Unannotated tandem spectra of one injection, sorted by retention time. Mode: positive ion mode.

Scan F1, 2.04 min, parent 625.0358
#Ion m/z, INTENSITY
393.965, 30
413.971, 28
415.971, 36
475.991, 38
477.989, 64
540.004, 136
541.001, 33
558.012, 42
622.027, 1000
623.030, 229

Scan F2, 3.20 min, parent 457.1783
#Ion m/z, INTENSITY
86.100, 47
219.074, 51
228.060, 50
244.865, 42
268.895, 43
271.992, 44
388.140, 43
421.200, 124
422.212, 44
457.182, 1000

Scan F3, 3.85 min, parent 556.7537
#Ion m/z, INTENSITY
136.076, 175
192.104, 114
193.095, 93
205.117, 101
235.120, 137
237.122, 1000
238.130, 164
265.112, 220
382.194, 117
497.216, 201

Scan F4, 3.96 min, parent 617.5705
#Ion m/z, INTENSITY
102.056, 515
129.103, 187
159.091, 687
160.096, 225
166.064, 250
175.107, 353
209.139, 207
220.106, 424
237.134, 1000
350.216, 417

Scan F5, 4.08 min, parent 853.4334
#Ion m/z, INTENSITY
98.058, 45
102.059, 52
183.950, 48
203.065, 51
233.078, 1000
234.081, 138
357.216, 361
443.236, 55
802.447, 48

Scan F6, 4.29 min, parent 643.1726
#Ion m/z, INTENSITY
110.074, 64
120.082, 79
189.089, 55
235.108, 55
289.093, 59
333.059, 1000
334.063, 148
335.013, 70
335.058, 70
641.180, 170

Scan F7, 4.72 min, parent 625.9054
#Ion m/z, INTENSITY
120.079, 150
136.076, 281
223.104, 110
251.100, 154
284.176, 121
482.268, 115
541.005, 87
622.033, 464
623.030, 1000
624.040, 173

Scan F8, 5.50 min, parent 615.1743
#Ion m/z, INTENSITY
201.171, 54
208.060, 60
337.250, 71
338.253, 59
462.266, 261
463.264, 94
480.281, 71
484.252, 67
556.162, 94
615.179, 1000

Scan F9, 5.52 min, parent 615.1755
#Ion m/z, INTENSITY
104.109, 196
148.010, 134
184.077, 132
337.248, 276
338.263, 168
462.265, 734
463.272, 311
464.258, 149
484.246, 149
615.178, 1000

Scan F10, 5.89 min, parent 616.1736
#Ion m/z, INTENSITY
148.004, 197
337.253, 431
462.265, 903
463.270, 337
480.279, 214
484.250, 263
520.268, 211
557.163, 565
558.171, 186
616.178, 1000

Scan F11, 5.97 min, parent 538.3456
#Ion m/z, INTENSITY
86.100, 79
104.105, 135
105.114, 54
120.083, 54
142.127, 59
179.141, 65
184.071, 1000
185.073, 104
258.106, 65
538.350, 83

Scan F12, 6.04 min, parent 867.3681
#Ion m/z, INTENSITY
159.092, 44
241.123, 49
262.123, 44
337.245, 54
437.193, 97
453.121, 68
453.165, 1000
454.169, 226
455.168, 126
456.166, 96

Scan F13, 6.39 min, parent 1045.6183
#Ion m/z, INTENSITY
104.107, 134
184.071, 113
520.336, 1000
521.341, 720
522.342, 284
523.343, 73
542.317, 286
543.320, 77
544.334, 68
1041.670, 125

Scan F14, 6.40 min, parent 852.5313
#Ion m/z, INTENSITY
104.107, 413
120.080, 71
184.073, 381
483.248, 435
484.247, 74
520.337, 255
521.345, 90
542.320, 1000
543.324, 441
808.011, 61

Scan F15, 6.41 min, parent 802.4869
#Ion m/z, INTENSITY
104.107, 171
184.067, 92
483.248, 136
484.241, 48
520.340, 244
521.341, 96
542.320, 1000
543.325, 308
544.336, 235
566.315, 136

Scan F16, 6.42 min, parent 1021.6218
#Ion m/z, INTENSITY
104.109, 383
184.069, 104
185.076, 98
520.339, 1000
521.339, 465
542.322, 288
543.325, 184
544.333, 151
566.310, 147
567.328, 120

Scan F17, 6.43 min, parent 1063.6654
#Ion m/z, INTENSITY
104.108, 234
184.072, 84
520.340, 1000
521.340, 205
542.321, 675
543.325, 177
544.337, 554
545.344, 149
1061.653, 106
1063.674, 165

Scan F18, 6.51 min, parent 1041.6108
#Ion m/z, INTENSITY
104.109, 55
184.073, 600
185.074, 55
496.333, 1000
497.345, 348
498.341, 55
518.320, 304
519.329, 96
520.328, 89
521.335, 60

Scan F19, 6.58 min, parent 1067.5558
#Ion m/z, INTENSITY
104.109, 346
459.243, 127
496.339, 732
497.338, 300
518.320, 1000
519.319, 341
520.327, 116
522.280, 134
546.282, 137
547.293, 101

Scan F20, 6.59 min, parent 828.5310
#Ion m/z, INTENSITY
104.107, 153
105.114, 27
184.071, 25
459.246, 303
460.238, 32
496.336, 35
518.320, 1000
519.321, 268
520.320, 51

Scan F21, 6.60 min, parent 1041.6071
#Ion m/z, INTENSITY
104.108, 69
184.073, 69
478.323, 22
496.337, 1000
497.340, 261
498.343, 49
518.320, 157
519.325, 49
546.352, 57

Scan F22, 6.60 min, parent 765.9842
#Ion m/z, INTENSITY
104.109, 223
105.110, 22
184.074, 39
459.246, 110
496.335, 43
518.320, 1000
519.323, 233
520.332, 47

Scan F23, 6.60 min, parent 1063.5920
#Ion m/z, INTENSITY
104.107, 90
184.071, 117
459.244, 102
496.338, 668
497.343, 184
518.256, 64
518.320, 1000
519.321, 362
568.339, 83
569.331, 49

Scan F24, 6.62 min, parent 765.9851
#Ion m/z, INTENSITY
104.108, 136
184.072, 72
459.249, 97
496.340, 57
510.357, 22
518.320, 1000
519.322, 213
520.328, 44

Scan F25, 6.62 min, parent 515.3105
#Ion m/z, INTENSITY
86.097, 21
104.108, 400
146.982, 71
313.270, 54
459.245, 1000
460.250, 70

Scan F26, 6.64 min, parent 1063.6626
#Ion m/z, INTENSITY
104.108, 216
184.071, 100
459.239, 91
496.335, 370
497.337, 79
518.320, 1000
519.320, 282
568.333, 145
569.352, 81
1063.672, 149

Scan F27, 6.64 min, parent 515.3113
#Ion m/z, INTENSITY
104.108, 368
146.981, 66
313.273, 51
459.246, 1000
460.248, 55

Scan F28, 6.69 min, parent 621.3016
#Ion m/z, INTENSITY
133.101, 79
155.012, 86
184.074, 1000
395.246, 99
415.974, 91
456.001, 53
475.987, 72
477.990, 171
540.001, 363
558.015, 98

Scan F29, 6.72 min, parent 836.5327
#Ion m/z, INTENSITY
104.108, 219
184.073, 307
339.286, 85
459.205, 53
459.243, 276
460.244, 77
496.338, 74
518.319, 1000
519.323, 204
522.353, 54

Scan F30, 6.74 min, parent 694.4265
#Ion m/z, INTENSITY
104.108, 107
151.074, 22
170.942, 26
184.073, 1000
185.076, 106
186.078, 45
263.201, 24
339.286, 42
460.214, 25
545.341, 22

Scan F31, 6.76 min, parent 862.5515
#Ion m/z, INTENSITY
104.109, 328
105.110, 71
184.073, 317
185.125, 32
485.263, 280
486.256, 81
522.349, 84
544.224, 35
544.336, 1000
545.336, 161

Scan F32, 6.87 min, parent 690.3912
#Ion m/z, INTENSITY
184.073, 1000
185.079, 123
505.308, 102
506.317, 170
507.324, 536
629.304, 128
631.319, 464
632.328, 186
688.365, 94
690.398, 269

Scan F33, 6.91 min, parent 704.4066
#Ion m/z, INTENSITY
184.073, 1000
207.061, 43
213.047, 39
280.131, 32
442.235, 33
521.336, 252
522.347, 55
645.331, 233
646.349, 104
704.401, 164

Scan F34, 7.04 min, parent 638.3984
#Ion m/z, INTENSITY
184.073, 1000
185.077, 118
193.096, 41
255.126, 33
317.207, 135
343.212, 37
365.205, 67
389.185, 40
539.277, 39
542.249, 68

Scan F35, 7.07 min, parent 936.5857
#Ion m/z, INTENSITY
184.070, 263
316.079, 43
427.304, 37
455.235, 45
557.282, 228
558.274, 42
609.296, 37
616.355, 1000
617.361, 466
618.379, 62

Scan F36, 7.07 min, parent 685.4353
#Ion m/z, INTENSITY
146.981, 22
184.073, 151
184.893, 23
343.231, 39
365.139, 96
365.203, 1000
366.136, 34
366.210, 184
367.219, 127
499.308, 31

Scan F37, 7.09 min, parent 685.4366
#Ion m/z, INTENSITY
147.117, 69
184.073, 404
185.078, 66
253.072, 74
347.198, 98
365.136, 148
365.207, 1000
366.134, 96
366.209, 206
367.223, 143

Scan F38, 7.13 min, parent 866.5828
#Ion m/z, INTENSITY
146.985, 38
184.075, 302
185.079, 65
487.282, 226
488.282, 116
546.349, 1000
547.311, 64
547.354, 302
548.356, 57
844.519, 40

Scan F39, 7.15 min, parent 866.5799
#Ion m/z, INTENSITY
146.980, 163
183.105, 98
184.072, 1000
185.069, 75
263.117, 115
474.841, 75
487.274, 465
546.349, 649
547.349, 212
847.535, 70

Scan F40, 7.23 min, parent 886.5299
#Ion m/z, INTENSITY
104.106, 150
183.794, 59
184.072, 1000
487.270, 153
524.366, 137
546.353, 393
547.355, 175
548.360, 65
884.519, 69
886.537, 164

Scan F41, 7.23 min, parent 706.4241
#Ion m/z, INTENSITY
104.107, 109
154.109, 44
155.016, 35
184.074, 1000
446.865, 35
487.275, 124
488.280, 49
525.337, 37
546.349, 80
645.341, 34

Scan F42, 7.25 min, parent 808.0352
#Ion m/z, INTENSITY
104.108, 192
184.074, 123
487.279, 95
488.274, 34
546.352, 1000
547.355, 300
548.359, 52

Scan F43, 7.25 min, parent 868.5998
#Ion m/z, INTENSITY
104.107, 511
184.073, 690
185.077, 79
487.278, 371
488.277, 232
524.364, 165
546.349, 1000
547.357, 256
548.361, 89
689.423, 68

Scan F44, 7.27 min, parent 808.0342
#Ion m/z, INTENSITY
104.108, 133
184.071, 104
487.289, 45
488.272, 32
546.350, 1000
547.353, 333
548.357, 62
770.433, 22
804.514, 26
806.512, 31

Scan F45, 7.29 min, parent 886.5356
#Ion m/z, INTENSITY
86.099, 105
99.121, 39
104.108, 85
135.004, 41
184.072, 1000
546.346, 188
547.356, 89
867.516, 39
884.549, 55
886.523, 57

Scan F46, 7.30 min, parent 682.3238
#Ion m/z, INTENSITY
104.107, 143
184.073, 1000
237.105, 66
261.122, 58
333.162, 65
487.272, 215
488.284, 77
489.278, 62
524.376, 88
546.353, 75

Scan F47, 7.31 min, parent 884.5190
#Ion m/z, INTENSITY
102.074, 66
105.114, 51
184.073, 1000
185.076, 124
328.164, 50
546.344, 120
774.258, 56
827.452, 53
866.504, 58
884.522, 90

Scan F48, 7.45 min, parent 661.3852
#Ion m/z, INTENSITY
146.983, 57
184.073, 1000
185.074, 108
337.269, 61
475.335, 65
477.314, 249
478.319, 85
542.262, 57
601.306, 132
602.318, 61

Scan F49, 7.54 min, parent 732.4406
#Ion m/z, INTENSITY
107.087, 86
109.103, 60
139.119, 61
184.073, 1000
310.210, 62
314.033, 66
416.930, 60
549.374, 214
673.317, 80
673.362, 120

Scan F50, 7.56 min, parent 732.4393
#Ion m/z, INTENSITY
86.098, 109
109.103, 41
135.001, 50
184.072, 1000
305.138, 42
341.300, 44
549.372, 127
673.370, 142
674.360, 55
732.449, 68

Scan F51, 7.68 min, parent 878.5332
#Ion m/z, INTENSITY
125.005, 59
184.073, 1000
185.077, 148
339.291, 93
359.190, 64
635.705, 58
672.413, 107
700.453, 85
858.537, 61
876.518, 69

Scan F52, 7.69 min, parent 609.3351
#Ion m/z, INTENSITY
176.071, 28
184.073, 1000
185.076, 129
186.081, 37
223.025, 32
268.133, 34
309.245, 29
317.133, 42
439.194, 34
609.338, 856

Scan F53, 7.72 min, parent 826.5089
#Ion m/z, INTENSITY
98.985, 83
120.088, 52
129.057, 68
145.131, 56
184.072, 1000
185.077, 121
644.400, 75
645.507, 81
647.480, 107
771.474, 88

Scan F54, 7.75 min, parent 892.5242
#Ion m/z, INTENSITY
104.105, 100
125.006, 63
135.002, 119
184.072, 1000
185.073, 102
218.075, 65
431.021, 61
833.478, 65
890.524, 68
890.563, 81

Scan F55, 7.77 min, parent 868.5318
#Ion m/z, INTENSITY
104.107, 64
184.073, 1000
185.071, 197
186.078, 45
262.912, 45
324.146, 43
685.473, 73
809.454, 67
866.530, 53
868.530, 130

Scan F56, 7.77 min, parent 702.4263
#Ion m/z, INTENSITY
135.004, 66
184.073, 1000
185.077, 146
516.373, 87
519.358, 191
641.337, 81
642.352, 85
643.352, 289
700.410, 79
702.427, 89

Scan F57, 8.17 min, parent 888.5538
#Ion m/z, INTENSITY
89.062, 114
124.999, 55
177.105, 78
184.072, 1000
185.076, 113
191.124, 76
200.135, 53
254.128, 78
873.588, 90
888.546, 80

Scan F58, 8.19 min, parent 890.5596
#Ion m/z, INTENSITY
147.103, 62
182.088, 50
184.073, 1000
185.072, 127
191.125, 56
213.112, 50
285.003, 50
327.148, 47
686.418, 47
888.535, 66

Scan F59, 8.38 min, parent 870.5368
#Ion m/z, INTENSITY
147.098, 35
183.986, 33
184.072, 1000
185.073, 38
369.193, 51
506.894, 32
667.453, 31
810.485, 42
867.447, 33
868.522, 54

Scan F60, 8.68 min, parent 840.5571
#Ion m/z, INTENSITY
147.103, 77
175.108, 44
184.074, 1000
185.077, 190
190.150, 53
191.128, 109
267.028, 44
365.260, 47
824.574, 47
840.558, 49

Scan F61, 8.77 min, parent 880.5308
#Ion m/z, INTENSITY
184.073, 1000
629.478, 209
753.467, 390
754.461, 231
812.538, 838
813.542, 574
814.550, 160
819.478, 229
821.481, 234
878.545, 203

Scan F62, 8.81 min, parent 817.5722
#Ion m/z, INTENSITY
86.099, 42
184.073, 1000
185.077, 80
630.473, 102
631.482, 71
632.486, 35
754.468, 107
755.470, 46
813.544, 106
814.541, 77

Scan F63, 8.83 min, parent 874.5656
#Ion m/z, INTENSITY
85.067, 66
133.087, 87
147.099, 121
161.116, 70
177.110, 71
184.073, 1000
191.131, 68
203.162, 85
313.279, 69
817.457, 110

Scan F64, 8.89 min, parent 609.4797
#Ion m/z, INTENSITY
139.110, 61
163.077, 53
184.074, 153
185.068, 50
211.096, 59
223.152, 55
277.203, 54
283.258, 54
327.223, 1000
328.226, 272

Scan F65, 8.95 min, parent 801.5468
#Ion m/z, INTENSITY
117.091, 69
133.084, 127
147.104, 113
161.121, 106
184.071, 1000
185.078, 111
189.146, 86
745.476, 88
790.561, 79
791.578, 139

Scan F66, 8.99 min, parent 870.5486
#Ion m/z, INTENSITY
133.085, 129
146.975, 73
147.098, 158
161.121, 90
184.072, 1000
185.078, 113
205.138, 90
235.149, 83
253.107, 76
813.533, 118

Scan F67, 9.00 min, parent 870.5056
#Ion m/z, INTENSITY
89.065, 75
129.092, 111
184.072, 1000
185.081, 135
191.132, 72
252.139, 85
753.458, 146
805.540, 72
812.530, 95
813.522, 81

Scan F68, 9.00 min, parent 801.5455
#Ion m/z, INTENSITY
115.074, 85
133.086, 183
147.103, 81
177.121, 70
184.071, 1000
191.127, 167
205.142, 116
249.174, 111
790.550, 148
791.549, 135

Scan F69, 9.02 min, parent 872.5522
#Ion m/z, INTENSITY
88.049, 63
133.079, 60
147.101, 197
184.072, 1000
185.077, 162
754.474, 65
805.547, 54
812.531, 120
813.541, 102
870.557, 64

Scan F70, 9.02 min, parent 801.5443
#Ion m/z, INTENSITY
103.079, 82
133.085, 205
147.101, 173
177.116, 84
184.071, 1000
185.076, 106
191.127, 206
773.546, 78
784.573, 78
790.558, 206

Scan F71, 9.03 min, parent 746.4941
#Ion m/z, INTENSITY
87.046, 122
133.083, 197
145.125, 85
147.098, 163
161.118, 78
173.131, 77
184.071, 1000
205.134, 104
605.474, 111
606.472, 87

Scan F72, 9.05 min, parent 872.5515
#Ion m/z, INTENSITY
120.009, 69
133.088, 173
147.097, 93
159.142, 93
184.072, 1000
185.076, 78
205.142, 77
221.146, 86
629.482, 75
817.483, 77

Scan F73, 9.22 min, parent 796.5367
#Ion m/z, INTENSITY
133.086, 158
145.123, 167
147.103, 296
184.075, 1000
191.120, 234
205.144, 175
208.149, 167
249.166, 120
639.507, 135
788.529, 122

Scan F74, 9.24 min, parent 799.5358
#Ion m/z, INTENSITY
89.058, 103
103.077, 216
117.092, 105
131.109, 112
147.103, 103
180.119, 110
184.072, 1000
263.188, 111
788.529, 132
797.525, 101

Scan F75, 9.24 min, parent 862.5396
#Ion m/z, INTENSITY
104.069, 51
133.085, 238
140.070, 53
143.109, 75
147.104, 67
177.110, 139
184.073, 1000
207.998, 54
239.116, 64
681.489, 79

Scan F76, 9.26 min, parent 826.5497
#Ion m/z, INTENSITY
89.062, 75
103.078, 108
123.084, 68
129.087, 97
135.005, 100
177.109, 137
184.075, 1000
191.128, 168
213.112, 162
240.129, 85

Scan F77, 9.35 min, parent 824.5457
#Ion m/z, INTENSITY
117.088, 89
133.084, 127
147.100, 166
161.117, 142
177.111, 100
184.073, 1000
191.127, 216
195.126, 98
271.137, 91
279.177, 89

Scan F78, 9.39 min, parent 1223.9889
#Ion m/z, INTENSITY
423.323, 1000
424.327, 228
425.324, 43
441.332, 328
442.330, 100
443.334, 33
464.359, 26
823.655, 164
824.653, 82

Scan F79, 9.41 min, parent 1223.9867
#Ion m/z, INTENSITY
423.322, 1000
424.326, 224
425.324, 32
441.332, 332
442.336, 111
443.331, 23
465.350, 21
823.651, 187
824.660, 126
825.677, 23

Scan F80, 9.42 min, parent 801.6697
#Ion m/z, INTENSITY
133.086, 63
145.125, 52
147.100, 65
184.072, 396
191.127, 72
195.100, 40
205.144, 50
401.338, 1000
402.340, 245
403.347, 64

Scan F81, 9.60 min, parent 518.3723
#Ion m/z, INTENSITY
95.089, 49
135.002, 80
136.005, 50
249.064, 112
305.127, 411
361.191, 1000
362.199, 72
417.250, 271
418.256, 177
473.323, 91

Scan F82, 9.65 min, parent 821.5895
#Ion m/z, INTENSITY
86.098, 81
101.067, 100
147.102, 115
161.116, 98
177.109, 105
184.073, 1000
185.077, 125
213.106, 115
221.138, 82
819.606, 83

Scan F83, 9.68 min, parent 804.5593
#Ion m/z, INTENSITY
89.061, 80
133.084, 141
146.983, 86
147.099, 137
161.113, 77
180.109, 80
184.073, 1000
191.125, 197
270.979, 121
413.271, 105

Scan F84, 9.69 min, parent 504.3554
#Ion m/z, INTENSITY
97.068, 39
235.051, 403
236.058, 32
291.115, 610
292.119, 109
309.119, 27
347.175, 1000
348.177, 178
365.192, 28
403.240, 102

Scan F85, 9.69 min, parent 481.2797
#Ion m/z, INTENSITY
177.047, 60
181.080, 94
184.886, 125
197.079, 43
236.064, 54
237.102, 48
293.118, 52
295.150, 59
349.188, 45
481.280, 1000

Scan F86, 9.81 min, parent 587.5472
#Ion m/z, INTENSITY
101.058, 60
109.101, 60
125.053, 58
135.002, 357
149.016, 65
181.081, 63
200.949, 119
213.114, 80
244.978, 109
587.542, 1000

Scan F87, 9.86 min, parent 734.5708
#Ion m/z, INTENSITY
133.088, 252
147.104, 197
184.072, 1000
191.131, 114
272.261, 113
282.271, 185
283.285, 132
300.292, 194
554.522, 254
555.520, 128

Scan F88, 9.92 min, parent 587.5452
#Ion m/z, INTENSITY
135.003, 179
137.060, 82
155.069, 68
192.956, 54
213.156, 62
216.931, 62
237.105, 82
295.152, 56
315.003, 66
587.544, 1000

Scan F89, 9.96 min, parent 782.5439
#Ion m/z, INTENSITY
103.078, 97
117.093, 96
133.091, 158
146.984, 148
147.104, 192
159.132, 76
184.074, 1000
191.126, 112
431.262, 77
601.546, 81

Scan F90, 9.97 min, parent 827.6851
#Ion m/z, INTENSITY
89.060, 66
125.131, 57
133.085, 124
177.114, 170
184.074, 268
191.124, 57
193.087, 74
193.137, 93
425.335, 1000
426.341, 337

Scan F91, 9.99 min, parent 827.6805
#Ion m/z, INTENSITY
103.076, 114
161.115, 76
191.125, 163
226.954, 144
285.168, 91
371.035, 88
425.288, 90
425.337, 1000
426.343, 222
539.236, 75

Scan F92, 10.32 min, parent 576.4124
#Ion m/z, INTENSITY
135.004, 146
237.109, 76
307.104, 291
363.171, 1000
419.232, 252
420.230, 112
475.301, 75
476.286, 75
573.479, 77
574.491, 77

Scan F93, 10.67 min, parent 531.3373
#Ion m/z, INTENSITY
134.019, 60
134.999, 131
158.961, 145
162.998, 1000
176.054, 55
239.159, 57
243.214, 61
375.178, 89
375.325, 62
531.343, 136

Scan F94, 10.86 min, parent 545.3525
#Ion m/z, INTENSITY
79.052, 58
93.067, 56
135.001, 118
137.101, 54
158.998, 80
175.145, 67
177.011, 1000
226.947, 85
327.050, 74
545.359, 154

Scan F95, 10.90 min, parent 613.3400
#Ion m/z, INTENSITY
135.006, 101
177.012, 1000
178.018, 63
191.032, 35
198.992, 34
282.282, 56
283.260, 67
369.357, 42
545.357, 500
546.358, 303

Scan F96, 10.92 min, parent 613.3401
#Ion m/z, INTENSITY
135.004, 97
137.057, 49
177.014, 1000
178.016, 62
198.991, 49
237.108, 56
283.265, 62
545.357, 623
546.362, 235
547.357, 47

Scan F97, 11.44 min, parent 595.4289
#Ion m/z, INTENSITY
110.035, 62
177.050, 71
181.087, 80
209.075, 75
219.092, 53
227.087, 1000
228.086, 104
261.100, 56
423.168, 50
593.438, 78

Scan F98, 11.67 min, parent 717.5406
#Ion m/z, INTENSITY
143.052, 217
156.965, 206
181.008, 234
196.997, 212
223.002, 259
333.069, 365
335.082, 780
351.042, 301
405.140, 293
715.230, 1000

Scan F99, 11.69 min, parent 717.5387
#Ion m/z, INTENSITY
250.980, 162
270.828, 134
282.877, 177
334.019, 144
335.054, 1000
336.058, 239
351.007, 194
382.990, 190
405.122, 147
715.178, 448

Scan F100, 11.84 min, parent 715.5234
#Ion m/z, INTENSITY
174.937, 80
178.969, 78
236.982, 66
270.959, 54
333.022, 1000
334.027, 168
335.038, 469
336.040, 90
405.089, 107
457.006, 64

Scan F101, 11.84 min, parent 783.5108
#Ion m/z, INTENSITY
180.987, 99
191.026, 75
279.009, 57
333.032, 57
715.140, 1000
716.140, 266
717.159, 309
718.168, 259
719.167, 166
781.995, 56

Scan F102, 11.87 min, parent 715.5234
#Ion m/z, INTENSITY
122.975, 72
232.780, 134
262.985, 67
272.927, 101
333.023, 1000
334.021, 187
335.034, 276
336.043, 91
369.057, 72
405.098, 272

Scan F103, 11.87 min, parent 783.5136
#Ion m/z, INTENSITY
183.968, 45
226.834, 59
310.978, 51
362.980, 48
367.108, 49
715.145, 1000
716.143, 479
717.160, 636
718.155, 108
719.180, 68

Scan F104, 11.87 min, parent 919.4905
#Ion m/z, INTENSITY
90.928, 125
158.877, 437
226.828, 1000
263.053, 80
715.139, 346
716.142, 162
717.157, 203
718.148, 83
783.086, 130
784.101, 83

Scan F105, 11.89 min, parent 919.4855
#Ion m/z, INTENSITY
111.029, 44
158.877, 129
226.829, 1000
227.833, 43
715.146, 235
716.150, 84
717.161, 140
718.166, 70
783.095, 60
784.120, 42

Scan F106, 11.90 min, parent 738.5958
#Ion m/z, INTENSITY
174.945, 73
192.982, 76
367.011, 71
367.940, 64
381.012, 68
383.124, 1000
384.124, 262
385.131, 157
735.181, 65
736.154, 60

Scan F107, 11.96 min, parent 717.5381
#Ion m/z, INTENSITY
196.974, 34
226.828, 30
333.023, 501
334.026, 95
335.036, 327
336.040, 55
405.097, 41
423.092, 36
715.034, 38
715.139, 1000

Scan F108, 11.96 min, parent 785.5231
#Ion m/z, INTENSITY
183.969, 99
222.970, 63
418.971, 62
440.977, 63
715.146, 606
716.138, 246
717.154, 1000
718.164, 421
719.153, 177
720.191, 71

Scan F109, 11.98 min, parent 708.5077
#Ion m/z, INTENSITY
438.965, 107
494.995, 607
495.997, 206
551.029, 1000
552.033, 358
607.060, 622
608.062, 260
609.069, 122
663.095, 466
664.099, 257

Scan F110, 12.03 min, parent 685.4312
#Ion m/z, INTENSITY
685.086, 1000

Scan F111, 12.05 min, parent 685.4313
#Ion m/z, INTENSITY
609.097, 1000

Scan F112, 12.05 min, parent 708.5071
#Ion m/z, INTENSITY
438.988, 91
495.023, 583
496.027, 199
551.059, 907
552.061, 328
607.094, 1000
608.098, 372
609.099, 84
663.132, 678
664.132, 331

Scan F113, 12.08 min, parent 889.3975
#Ion m/z, INTENSITY
90.936, 188
158.889, 371
205.043, 68
216.826, 87
226.845, 1000
227.852, 122
228.013, 111
229.032, 125
685.131, 139
686.116, 130

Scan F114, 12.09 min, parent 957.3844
#Ion m/z, INTENSITY
158.887, 105
226.845, 975
291.059, 128
292.999, 219
293.032, 186
294.002, 156
294.798, 118
295.011, 1000
297.027, 93
685.108, 110

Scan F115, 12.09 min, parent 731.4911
#Ion m/z, INTENSITY
264.855, 37
289.037, 35
293.035, 46
421.027, 35
685.126, 93
686.121, 619
687.121, 1000
688.130, 189
689.124, 114
704.112, 40

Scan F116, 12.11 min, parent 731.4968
#Ion m/z, INTENSITY
89.021, 69
161.061, 97
255.012, 69
347.997, 66
494.978, 68
685.132, 110
686.077, 96
686.134, 756
687.134, 1000
688.128, 215

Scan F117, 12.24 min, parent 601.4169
#Ion m/z, INTENSITY
135.073, 48
147.070, 60
149.084, 68
201.105, 43
207.144, 41
229.124, 45
233.003, 1000
234.005, 101
235.005, 43
369.232, 83

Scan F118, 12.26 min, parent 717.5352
#Ion m/z, INTENSITY
123.007, 128
211.032, 111
226.887, 140
333.104, 982
334.101, 158
335.115, 226
347.082, 165
349.090, 147
601.252, 120
715.318, 1000

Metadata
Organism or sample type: Mus musculus
Instrument: maXis 4G
Study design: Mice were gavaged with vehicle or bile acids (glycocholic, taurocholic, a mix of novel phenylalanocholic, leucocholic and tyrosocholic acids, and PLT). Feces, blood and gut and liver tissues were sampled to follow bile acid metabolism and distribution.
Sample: treatment: vehicle; extract: methanol-water (7:3); material: blood
Dataset: Bile acids gavage experiment
Accession: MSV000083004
